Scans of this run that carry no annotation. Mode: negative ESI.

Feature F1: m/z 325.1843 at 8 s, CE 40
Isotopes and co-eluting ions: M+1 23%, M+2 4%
183.0125 : 23 | 201.0712 : 31 | 202.0788 : 100 | 203.0868 : 97 | 251.7649 : 3 | 325.1841 : 66

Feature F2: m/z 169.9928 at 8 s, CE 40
85.0046 : 91 | 85.1147 : 71 | 132.9188 : 65 | 134.8654 : 91 | 169.9931 : 100

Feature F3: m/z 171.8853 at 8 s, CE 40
56.9678 : 20 | 61.9883 : 52 | 79.0618 : 18 | 79.0820 : 17 | 83.0255 : 28 | 93.1168 : 18 | 125.8924 : 100

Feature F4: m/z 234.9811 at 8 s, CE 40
59.0140 : 22 | 168.9897 : 13 | 178.8822 : 3 | 201.0709 : 27 | 202.0553 : 7 | 202.0788 : 97 | 202.9781 : 4 | 203.0514 : 4 | 203.0869 : 100 | 234.9808 : 5

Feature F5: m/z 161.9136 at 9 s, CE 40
61.9883 : 13 | 115.9205 : 100 | 117.9294 : 20 | 161.9137 : 15

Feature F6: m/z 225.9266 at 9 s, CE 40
61.9884 : 71 | 143.9914 : 3 | 192.8541 : 3 | 201.0719 : 29 | 202.0788 : 100 | 203.0870 : 96 | 225.9276 : 13

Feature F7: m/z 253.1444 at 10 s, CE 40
201.0719 : 25 | 202.0788 : 100 | 203.0515 : 4 | 203.0872 : 100 | 209.1549 : 9

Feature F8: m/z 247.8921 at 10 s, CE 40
61.9884 : 28 | 69.0872 : 4 | 187.1854 : 3 | 201.0717 : 37 | 201.9007 : 5 | 202.0788 : 100 | 202.1028 : 6 | 202.9774 : 6 | 203.0870 : 97

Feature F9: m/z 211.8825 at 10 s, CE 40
61.9885 : 17 | 63.9625 : 9 | 64.9704 : 15 | 86.9289 : 4 | 126.9052 : 27 | 141.0018 : 6 | 148.1134 : 5 | 201.0712 : 32 | 202.0788 : 100 | 203.0870 : 92

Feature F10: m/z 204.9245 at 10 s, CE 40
61.9885 : 26 | 119.9474 : 8 | 201.0719 : 40 | 202.0788 : 100 | 203.0872 : 97

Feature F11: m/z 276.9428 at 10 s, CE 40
176.9302 : 11 | 194.9406 : 7 | 201.0717 : 27 | 202.0788 : 100 | 203.0871 : 88 | 276.9435 : 3

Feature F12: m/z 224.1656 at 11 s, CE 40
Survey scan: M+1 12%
61.9884 : 5 | 201.0715 : 35 | 202.0788 : 92 | 203.0867 : 100 | 224.1663 : 15

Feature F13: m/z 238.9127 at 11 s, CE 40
77.0584 : 3 | 97.9290 : 3 | 103.8948 : 3 | 116.9287 : 9 | 195.1403 : 4 | 201.0714 : 42 | 202.0788 : 100 | 203.0509 : 4 | 203.0871 : 94 | 223.0290 : 11

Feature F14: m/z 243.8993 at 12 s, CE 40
61.9884 : 100 | 197.9066 : 18 | 201.0715 : 7 | 202.0788 : 26 | 203.0869 : 23 | 243.8992 : 16

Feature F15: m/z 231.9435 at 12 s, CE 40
61.9884 : 100 | 146.9660 : 31 | 201.0713 : 29 | 202.0788 : 82 | 203.0870 : 78

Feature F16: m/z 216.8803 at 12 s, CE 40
59.0139 : 51 | 61.9883 : 19 | 170.8875 : 8 | 174.9924 : 16 | 201.0712 : 33 | 202.0788 : 100 | 203.0872 : 99

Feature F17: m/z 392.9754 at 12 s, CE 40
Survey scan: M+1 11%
61.9885 : 8 | 146.9665 : 5 | 201.0719 : 35 | 202.0788 : 100 | 202.9800 : 3 | 203.0870 : 92 | 207.9273 : 3 | 392.9713 : 4

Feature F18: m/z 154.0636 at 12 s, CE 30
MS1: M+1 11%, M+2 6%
55.3733 : 59 | 57.0616 : 46 | 124.9360 : 44 | 154.0630 : 100

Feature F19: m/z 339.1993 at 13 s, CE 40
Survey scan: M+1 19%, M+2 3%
61.9884 : 3 | 128.0831 : 3 | 183.0118 : 35 | 201.0709 : 34 | 202.0788 : 96 | 203.0867 : 100 | 278.9454 : 3 | 339.1992 : 71

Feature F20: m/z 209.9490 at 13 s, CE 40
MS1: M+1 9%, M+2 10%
61.9884 : 59 | 84.9908 : 10 | 201.0715 : 31 | 202.0788 : 88 | 203.0495 : 4 | 203.0869 : 100 | 209.9493 : 15

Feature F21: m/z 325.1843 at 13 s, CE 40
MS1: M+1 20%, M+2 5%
95.8708 : 5 | 183.0125 : 35 | 184.0201 : 4 | 201.0722 : 35 | 202.0788 : 100 | 203.0870 : 100 | 264.7045 : 3 | 325.1845 : 66

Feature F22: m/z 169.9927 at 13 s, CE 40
66.4549 : 66 | 85.0044 : 100 | 123.4271 : 69 | 134.8654 : 95 | 136.8087 : 78 | 155.9229 : 66

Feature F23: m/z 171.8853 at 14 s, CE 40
52.2711 : 28 | 58.9662 : 26 | 61.7263 : 28 | 61.9886 : 100 | 125.8926 : 99

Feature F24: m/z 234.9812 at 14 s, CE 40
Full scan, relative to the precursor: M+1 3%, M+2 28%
59.0139 : 21 | 98.8860 : 4 | 168.9897 : 9 | 201.0719 : 33 | 202.0788 : 100 | 202.9796 : 4 | 203.0512 : 3 | 203.0870 : 96 | 234.9810 : 6

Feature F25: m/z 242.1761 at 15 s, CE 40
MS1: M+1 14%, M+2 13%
201.0716 : 32 | 202.0788 : 90 | 203.0870 : 100 | 242.1759 : 9

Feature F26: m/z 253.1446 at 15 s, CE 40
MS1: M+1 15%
201.0720 : 29 | 202.0788 : 91 | 203.0870 : 100 | 209.1557 : 8

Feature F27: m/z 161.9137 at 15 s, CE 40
61.9885 : 13 | 106.8522 : 13 | 115.9207 : 100 | 117.9288 : 20 | 124.0174 : 10 | 161.9132 : 27

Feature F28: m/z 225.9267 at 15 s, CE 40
61.9884 : 52 | 201.0716 : 28 | 202.0788 : 91 | 203.0868 : 100 | 225.9274 : 7

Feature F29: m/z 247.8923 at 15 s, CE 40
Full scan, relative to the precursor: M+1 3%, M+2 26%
61.9884 : 23 | 201.0714 : 35 | 201.9003 : 4 | 202.0788 : 94 | 203.0869 : 100 | 247.8913 : 3

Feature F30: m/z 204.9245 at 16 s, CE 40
61.9883 : 22 | 119.9477 : 5 | 201.0712 : 38 | 202.0788 : 100 | 202.9781 : 4 | 203.0869 : 99

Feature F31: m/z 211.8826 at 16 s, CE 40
61.9884 : 11 | 63.9625 : 6 | 64.9704 : 8 | 126.9051 : 19 | 141.0016 : 6 | 146.0977 : 4 | 201.0712 : 29 | 202.0788 : 92 | 203.0868 : 100

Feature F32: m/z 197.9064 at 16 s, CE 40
59.6595 : 33 | 61.9885 : 100 | 100.6221 : 35 | 101.7338 : 33 | 136.1184 : 34

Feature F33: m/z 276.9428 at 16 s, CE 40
99.9818 : 3 | 176.9296 : 12 | 194.9406 : 6 | 201.0717 : 31 | 202.0788 : 92 | 203.0869 : 100

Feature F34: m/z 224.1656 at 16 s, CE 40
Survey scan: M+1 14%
61.9887 : 5 | 76.9248 : 4 | 148.9701 : 4 | 201.0714 : 38 | 202.0788 : 98 | 203.0873 : 100 | 220.2177 : 3 | 224.1660 : 14

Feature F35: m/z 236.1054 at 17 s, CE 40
59.0139 : 24 | 201.0719 : 27 | 202.0788 : 100 | 202.9789 : 4 | 203.0511 : 3 | 203.0871 : 85

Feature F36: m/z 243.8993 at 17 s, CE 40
61.9884 : 100 | 197.9065 : 19 | 201.0726 : 7 | 202.0788 : 25 | 203.0873 : 26 | 243.8992 : 15

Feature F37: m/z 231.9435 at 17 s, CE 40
61.9884 : 100 | 146.9660 : 27 | 201.0714 : 25 | 202.0788 : 79 | 203.0867 : 80

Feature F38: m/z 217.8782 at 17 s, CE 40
56.9974 : 4 | 61.9884 : 7 | 125.8929 : 8 | 131.9666 : 4 | 171.8859 : 9 | 178.9050 : 4 | 201.0708 : 30 | 202.0555 : 7 | 202.0788 : 99 | 203.0869 : 100

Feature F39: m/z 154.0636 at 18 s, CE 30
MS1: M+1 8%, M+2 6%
52.3044 : 84 | 79.4253 : 90 | 110.8956 : 95 | 131.2583 : 100 | 150.9753 : 95

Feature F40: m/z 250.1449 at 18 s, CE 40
61.9885 : 11 | 99.8888 : 4 | 111.1185 : 3 | 116.8931 : 3 | 201.0717 : 34 | 202.0788 : 94 | 203.0873 : 100 | 250.1448 : 15

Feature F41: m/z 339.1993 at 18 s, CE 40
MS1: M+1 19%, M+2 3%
183.0127 : 32 | 201.0725 : 32 | 202.0788 : 91 | 202.1030 : 6 | 203.0869 : 100 | 243.9202 : 3 | 339.1994 : 79

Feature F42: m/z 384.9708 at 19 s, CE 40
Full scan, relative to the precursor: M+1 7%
201.0715 : 25 | 202.0788 : 100 | 203.0869 : 88 | 352.4751 : 3

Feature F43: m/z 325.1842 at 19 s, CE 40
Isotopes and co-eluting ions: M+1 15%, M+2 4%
62.9935 : 4 | 183.0123 : 28 | 201.0714 : 28 | 202.0788 : 100 | 203.0870 : 85 | 325.1847 : 60

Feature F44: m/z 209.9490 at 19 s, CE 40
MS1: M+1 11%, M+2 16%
61.9885 : 52 | 84.9909 : 10 | 161.0774 : 3 | 201.0715 : 33 | 202.0788 : 100 | 202.9786 : 4 | 203.0871 : 93 | 209.9493 : 16

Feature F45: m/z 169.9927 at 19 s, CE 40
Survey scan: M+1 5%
52.5132 : 54 | 53.1440 : 46 | 93.3370 : 62 | 96.4701 : 43 | 134.8652 : 100

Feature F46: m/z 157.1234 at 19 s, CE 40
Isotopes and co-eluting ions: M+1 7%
112.9224 : 24 | 157.1230 : 100

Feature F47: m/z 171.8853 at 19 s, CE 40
50.3381 : 26 | 61.9885 : 99 | 83.0261 : 29 | 125.8927 : 100

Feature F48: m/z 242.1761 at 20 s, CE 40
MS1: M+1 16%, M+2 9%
181.1611 : 4 | 201.0713 : 33 | 202.0788 : 100 | 203.0871 : 92 | 225.1502 : 6 | 242.1763 : 12

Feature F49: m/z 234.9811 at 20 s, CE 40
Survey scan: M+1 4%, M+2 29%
59.0138 : 21 | 168.9893 : 13 | 201.0717 : 37 | 202.0788 : 100 | 203.0869 : 99 | 234.9812 : 8

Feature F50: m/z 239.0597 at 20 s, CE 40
74.9910 : 4 | 91.0222 : 12 | 93.0014 : 7 | 116.9288 : 3 | 149.0101 : 4 | 194.9062 : 3 | 201.0717 : 11 | 202.0788 : 30 | 203.0872 : 32 | 223.0286 : 100

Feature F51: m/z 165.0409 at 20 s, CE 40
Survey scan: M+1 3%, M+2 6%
74.9908 : 11 | 91.0218 : 7 | 93.0010 : 6 | 149.0096 : 100 | 165.0410 : 22

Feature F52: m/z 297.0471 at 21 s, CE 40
74.9906 : 5 | 135.0670 : 3 | 149.0098 : 47 | 201.0712 : 25 | 202.0788 : 100 | 203.0869 : 99 | 223.0300 : 3 | 264.9860 : 19 | 281.0161 : 11 | 297.0477 : 62

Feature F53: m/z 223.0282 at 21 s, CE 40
74.9909 : 29 | 75.9902 : 7 | 93.0014 : 9 | 149.0098 : 8 | 150.0097 : 18 | 201.0718 : 30 | 202.0557 : 6 | 202.0788 : 100 | 203.0870 : 98 | 207.9982 : 9

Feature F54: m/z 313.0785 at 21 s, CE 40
91.0220 : 17 | 93.0014 : 6 | 201.0719 : 34 | 202.0788 : 100 | 203.0873 : 90

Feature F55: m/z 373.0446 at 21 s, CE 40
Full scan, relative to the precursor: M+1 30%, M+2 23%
91.0221 : 6 | 201.0717 : 40 | 202.0788 : 100 | 202.9777 : 6 | 203.0872 : 96 | 208.9766 : 11 | 225.0070 : 26 | 266.9649 : 7 | 357.0137 : 38 | 358.9968 : 4

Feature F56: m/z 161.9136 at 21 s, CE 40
61.9886 : 16 | 66.0100 : 12 | 70.0754 : 7 | 108.8522 : 8 | 115.9209 : 100 | 117.9290 : 22 | 161.9138 : 23

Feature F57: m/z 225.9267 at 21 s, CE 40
61.9884 : 58 | 162.9155 : 3 | 201.0720 : 28 | 202.0788 : 100 | 203.0868 : 98 | 225.9269 : 7

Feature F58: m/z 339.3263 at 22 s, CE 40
51.9928 : 3 | 86.9659 : 3 | 183.0122 : 49 | 201.0717 : 31 | 202.0788 : 98 | 203.0870 : 100 | 255.2318 : 4 | 294.8109 : 3 | 339.3275 : 76

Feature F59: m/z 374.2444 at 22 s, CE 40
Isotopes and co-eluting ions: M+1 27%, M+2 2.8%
61.9885 : 5 | 146.9659 : 5 | 201.0718 : 17 | 202.0560 : 4 | 202.0788 : 51 | 203.0869 : 50 | 232.1095 : 7 | 316.1669 : 3 | 358.0144 : 4 | 374.2447 : 100

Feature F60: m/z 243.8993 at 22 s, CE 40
61.9883 : 100 | 197.9064 : 17 | 201.0719 : 3 | 202.0788 : 11 | 203.0868 : 10 | 243.8993 : 14

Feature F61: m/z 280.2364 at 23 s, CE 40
116.9617 : 1 | 201.0717 : 6 | 202.0788 : 20 | 203.0871 : 19 | 280.2367 : 100

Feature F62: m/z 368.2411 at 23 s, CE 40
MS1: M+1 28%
61.9884 : 100 | 201.0713 : 5 | 202.0788 : 16 | 203.0872 : 15 | 368.2408 : 5

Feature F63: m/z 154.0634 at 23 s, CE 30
67.4361 : 72 | 154.0636 : 100

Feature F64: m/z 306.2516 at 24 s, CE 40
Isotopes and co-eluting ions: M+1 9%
59.0140 : 3 | 116.1475 : 2 | 118.9583 : 3 | 124.0989 : 2 | 201.0720 : 19 | 202.0788 : 62 | 203.0870 : 63 | 219.0803 : 2 | 295.0541 : 2 | 306.2523 : 100

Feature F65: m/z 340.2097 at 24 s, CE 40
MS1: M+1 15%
61.9884 : 100 | 201.0716 : 4 | 202.0788 : 15 | 203.0873 : 13 | 340.2071 : 7

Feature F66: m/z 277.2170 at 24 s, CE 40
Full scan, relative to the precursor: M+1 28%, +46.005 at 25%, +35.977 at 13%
59.0139 : 3 | 201.0711 : 37 | 202.0556 : 6 | 202.0788 : 92 | 203.0870 : 78 | 205.1600 : 3 | 277.2173 : 100

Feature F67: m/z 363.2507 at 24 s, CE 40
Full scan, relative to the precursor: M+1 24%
59.0139 : 22 | 201.0715 : 32 | 202.0788 : 78 | 203.0870 : 81 | 281.2091 : 4 | 281.2487 : 100 | 363.2513 : 15

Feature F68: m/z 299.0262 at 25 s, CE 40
150.9888 : 10 | 151.9891 : 8 | 152.9688 : 4 | 201.0717 : 36 | 202.0788 : 96 | 202.9780 : 4 | 203.0868 : 100 | 209.9758 : 4 | 267.9646 : 11 | 283.9951 : 43

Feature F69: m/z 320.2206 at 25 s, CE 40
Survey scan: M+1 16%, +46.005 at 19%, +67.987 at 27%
201.0712 : 29 | 202.0788 : 100 | 203.0868 : 94 | 266.2790 : 3 | 320.2227 : 12

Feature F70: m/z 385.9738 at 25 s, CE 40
61.9886 : 3 | 201.0714 : 38 | 202.0788 : 100 | 202.1027 : 6 | 203.0868 : 92 | 229.1608 : 4

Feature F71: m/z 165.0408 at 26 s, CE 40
74.9908 : 7 | 91.0219 : 6 | 93.0015 : 11 | 99.9504 : 4 | 149.0098 : 100 | 152.9246 : 3 | 165.0410 : 23

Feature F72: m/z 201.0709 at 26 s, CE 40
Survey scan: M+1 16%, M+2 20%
59.0138 : 52 | 201.0718 : 100

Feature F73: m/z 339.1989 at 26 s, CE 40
59.0138 : 4 | 61.9884 : 10 | 183.0121 : 37 | 201.0716 : 26 | 202.0788 : 90 | 203.0869 : 100 | 255.2331 : 5 | 256.2352 : 4 | 257.2400 : 11 | 339.1995 : 76

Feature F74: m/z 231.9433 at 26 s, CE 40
61.9884 : 66 | 146.9664 : 17 | 201.0713 : 27 | 202.0788 : 100 | 202.9770 : 3 | 203.0872 : 92

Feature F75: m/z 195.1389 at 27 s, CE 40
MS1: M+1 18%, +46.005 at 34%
132.8679 : 29 | 176.8956 : 45 | 195.1393 : 100

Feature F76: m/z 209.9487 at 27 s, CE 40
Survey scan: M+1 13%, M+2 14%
61.9884 : 52 | 84.9908 : 11 | 201.0712 : 29 | 202.0788 : 100 | 203.0873 : 87 | 209.9503 : 16

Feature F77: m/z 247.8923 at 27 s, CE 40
61.9884 : 40 | 201.0717 : 38 | 201.9007 : 5 | 202.0788 : 100 | 203.0870 : 100 | 247.8917 : 3

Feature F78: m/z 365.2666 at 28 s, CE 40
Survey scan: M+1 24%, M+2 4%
59.0138 : 26 | 61.9884 : 4 | 201.0720 : 14 | 202.0788 : 50 | 203.0869 : 50 | 283.2238 : 4 | 283.2643 : 100 | 365.2675 : 21

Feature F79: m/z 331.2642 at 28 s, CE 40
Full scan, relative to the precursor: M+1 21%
89.9456 : 3 | 148.8546 : 3 | 201.0715 : 29 | 202.0788 : 100 | 203.0869 : 97 | 331.2661 : 18

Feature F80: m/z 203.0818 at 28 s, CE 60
123.0217 : 8 | 201.0718 : 100

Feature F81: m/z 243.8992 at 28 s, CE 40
61.9883 : 100 | 197.9063 : 17 | 201.0710 : 6 | 202.0788 : 18 | 203.0869 : 18 | 243.8992 : 15

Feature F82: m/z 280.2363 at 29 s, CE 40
201.0712 : 28 | 202.0788 : 100 | 203.0525 : 3 | 203.0870 : 86 | 280.2366 : 24

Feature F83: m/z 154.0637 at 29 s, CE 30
61.8933 : 55 | 62.0514 : 54 | 117.9837 : 67 | 154.0630 : 100

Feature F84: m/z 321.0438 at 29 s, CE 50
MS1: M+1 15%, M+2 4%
79.9575 : 9 | 93.0342 : 4 | 119.0505 : 5 | 120.0539 : 8 | 121.0299 : 7 | 122.0333 : 8 | 201.0716 : 30 | 202.0788 : 100 | 203.0871 : 99 | 242.0906 : 8

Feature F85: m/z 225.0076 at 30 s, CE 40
74.9908 : 7 | 93.0014 : 10 | 150.9891 : 7 | 201.0715 : 12 | 202.0788 : 31 | 203.0869 : 35 | 208.9764 : 91 | 225.0074 : 100

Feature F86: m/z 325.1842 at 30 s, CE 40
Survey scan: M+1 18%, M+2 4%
183.0122 : 26 | 184.0230 : 4 | 201.0719 : 32 | 202.0788 : 100 | 203.0873 : 88 | 304.9497 : 3 | 325.1850 : 60

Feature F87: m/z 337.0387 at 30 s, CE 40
59.0139 : 25 | 79.9574 : 5 | 137.0249 : 12 | 201.0705 : 30 | 202.0788 : 96 | 203.0871 : 100 | 254.9070 : 12 | 255.2333 : 99 | 257.0815 : 9 | 337.0402 : 10

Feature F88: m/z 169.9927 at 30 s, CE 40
57.1948 : 65 | 88.8031 : 68 | 134.8654 : 100

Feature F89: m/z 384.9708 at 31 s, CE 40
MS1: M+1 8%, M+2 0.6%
201.0716 : 28 | 202.0788 : 99 | 202.9769 : 4 | 203.0869 : 100

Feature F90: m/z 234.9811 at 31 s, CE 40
54.0709 : 3 | 59.0138 : 27 | 168.9893 : 11 | 201.0713 : 31 | 202.0788 : 100 | 203.0513 : 4 | 203.0869 : 100 | 234.9819 : 6

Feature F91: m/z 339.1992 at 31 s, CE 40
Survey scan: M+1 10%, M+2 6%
183.0121 : 30 | 201.0716 : 32 | 202.0788 : 93 | 203.0870 : 100 | 339.2001 : 61

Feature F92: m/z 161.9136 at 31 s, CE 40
61.9884 : 15 | 71.9965 : 7 | 89.1101 : 8 | 115.9208 : 100 | 117.9292 : 9 | 161.9141 : 14

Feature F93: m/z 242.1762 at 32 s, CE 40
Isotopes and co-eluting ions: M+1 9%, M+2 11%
61.9884 : 6 | 201.0718 : 32 | 202.0788 : 100 | 203.0875 : 96 | 225.1491 : 5 | 242.1778 : 12

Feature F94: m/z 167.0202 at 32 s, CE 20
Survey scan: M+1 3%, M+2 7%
93.0017 : 4 | 149.0097 : 100 | 150.9890 : 23 | 167.0203 : 53

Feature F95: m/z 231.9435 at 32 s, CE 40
61.9884 : 78 | 146.9665 : 27 | 201.0710 : 34 | 202.0788 : 100 | 203.0869 : 92

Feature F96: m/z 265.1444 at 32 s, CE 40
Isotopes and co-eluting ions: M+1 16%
52.0641 : 4 | 76.0086 : 4 | 96.9602 : 7 | 191.1442 : 11 | 201.0709 : 31 | 202.0788 : 96 | 202.1026 : 5 | 202.9775 : 5 | 203.0866 : 100 | 265.1447 : 44

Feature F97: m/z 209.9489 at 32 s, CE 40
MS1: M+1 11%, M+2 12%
59.0197 : 3 | 61.9884 : 44 | 84.9909 : 11 | 201.0718 : 30 | 202.0559 : 3 | 202.0788 : 100 | 203.0871 : 93 | 209.9488 : 17

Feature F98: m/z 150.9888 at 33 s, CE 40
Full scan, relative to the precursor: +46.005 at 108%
64.7131 : 79 | 91.7200 : 92 | 150.9882 : 100

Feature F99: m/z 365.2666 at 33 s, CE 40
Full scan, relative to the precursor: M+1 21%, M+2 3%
59.0137 : 19 | 61.9886 : 5 | 201.0717 : 36 | 202.0788 : 96 | 202.9781 : 6 | 203.0505 : 4 | 203.0870 : 100 | 283.2643 : 55 | 351.7213 : 3 | 365.2671 : 9

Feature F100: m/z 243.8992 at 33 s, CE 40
61.9883 : 100 | 151.9134 : 3 | 197.9066 : 20 | 201.0716 : 4 | 202.0788 : 16 | 203.0872 : 15 | 243.8993 : 15

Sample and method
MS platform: Thermo Orbitrap Exploris 120
Run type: pooled QC
Method: QC scan range m/z 150-400
Sample: chromatography: HILIC; Atlantis Premier BEH Z-HILIC Column (2.1 × 100 mm, 1.7 μm); material: Colon
Title: Untargeted metabolomics of the colon tissues from TIGARf/f mice and TIGARf/fVil1-Cre mice
